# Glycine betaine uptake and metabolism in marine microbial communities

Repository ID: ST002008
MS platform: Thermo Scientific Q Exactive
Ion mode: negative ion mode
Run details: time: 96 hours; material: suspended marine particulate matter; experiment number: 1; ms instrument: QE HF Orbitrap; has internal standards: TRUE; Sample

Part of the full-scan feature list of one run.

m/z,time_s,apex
173.082,555,1.8e5
172.062,555,1.7e5
93.008,555,1.6e5
121.040,555,9.1e4
246.919,555,7.4e4
210.942,556,9.7e4
116.071,556,6.1e4
199.170,556,5.3e4
61.027,557,1.3e5
87.019,558,5.2e4
125.899,558,4.2e4
84.019,560,6.0e4
60.983,561,5.6e5
61.001,561,2.3e5
113.988,561,7.1e4
96.976,562,9.6e4
161.083,562,7.8e4
160.051,562,7.2e4
99.008,562,6.1e4
60.982,563,3.0e5
112.922,563,1.5e5
216.089,563,4.5e4
100.039,563,4.5e4
246.057,564,2.8e5
217.108,564,1.0e5
124.121,564,6.5e4
164.046,564,3.5e4
163.062,565,2.1e5
182.093,565,1.4e5
172.028,565,1.0e5
93.008,565,9.9e4
173.046,565,7.8e4
69.008,565,7.5e4
116.024,565,6.7e4
60.974,565,5.9e4
128.034,565,5.3e4
174.078,565,4.9e4
147.067,566,1.2e5
286.880,566,1.2e5
210.078,566,7.0e4
